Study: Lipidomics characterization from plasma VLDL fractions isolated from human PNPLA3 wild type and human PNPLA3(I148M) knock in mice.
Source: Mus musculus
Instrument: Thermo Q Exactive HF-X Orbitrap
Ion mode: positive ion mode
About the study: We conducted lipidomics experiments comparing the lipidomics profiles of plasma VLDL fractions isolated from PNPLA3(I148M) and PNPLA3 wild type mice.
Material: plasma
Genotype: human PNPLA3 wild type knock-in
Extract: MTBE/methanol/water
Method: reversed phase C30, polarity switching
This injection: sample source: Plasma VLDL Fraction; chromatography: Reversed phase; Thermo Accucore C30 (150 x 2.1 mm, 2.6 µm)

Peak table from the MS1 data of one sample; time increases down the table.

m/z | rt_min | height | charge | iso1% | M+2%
237.133 | 21.17 | 2.9e5 | - | - | -
317.157 | 21.18 | 4.0e5 | - | - | -
719.650 | 21.18 | 2.8e5 | - | - | -
675.658 | 21.18 | 2.8e5 | - | - | -
936.802 | 21.19 | 4.6e5 | - | - | -
645.666 | 21.19 | 3.0e5 | - | - | -
226.191 | 21.21 | 4.6e5 | - | - | -
213.087 | 21.21 | 3.0e5 | - | - | -
255.218 | 21.21 | 2.8e5 | - | - | -
521.505 | 21.22 | 4.4e5 | - | - | -
686.657 | 21.22 | 4.3e5 | - | - | -
224.961 | 21.22 | 4.3e5 | - | - | -
512.301 | 21.22 | 3.5e5 | - | - | -
309.228 | 21.22 | 3.3e5 | - | - | -
453.325 | 21.22 | 2.9e5 | - | - | -
227.187 | 21.22 | 2.9e5 | - | - | -
246.120 | 21.24 | 2.4e5 | - | - | -
959.844 | 21.25 | 4.6e5 | 1 | 85 | -
415.211 | 21.25 | 4.0e5 | - | - | -
995.796 | 21.27 | 4.6e5 | - | - | -
354.337 | 21.27 | 4.3e5 | - | - | -
229.199 | 21.27 | 4.1e5 | - | - | -
713.657 | 21.27 | 4.0e5 | - | - | -
333.188 | 21.27 | 3.8e5 | - | - | -
364.342 | 21.27 | 3.7e5 | - | - | -
338.218 | 21.27 | 3.1e5 | - | - | -
345.188 | 21.27 | 2.8e5 | - | - | -
617.635 | 21.28 | 4.5e5 | - | - | -
393.320 | 21.28 | 4.5e5 | - | - | -
319.284 | 21.28 | 3.3e5 | - | - | -
373.183 | 21.28 | 2.4e5 | - | - | -
212.188 | 21.30 | 4.0e5 | - | - | -
658.511 | 21.30 | 2.8e5 | - | - | -
268.176 | 21.30 | 2.2e5 | - | - | -
270.143 | 21.31 | 2.0e5 | - | - | -
291.254 | 21.31 | 1.6e5 | - | - | -
281.234 | 21.31 | 1.6e5 | - | - | -
313.162 | 21.32 | 2.2e5 | - | - | -
248.187 | 21.32 | 2.0e5 | - | - | -
269.161 | 21.34 | 2.2e5 | - | - | -
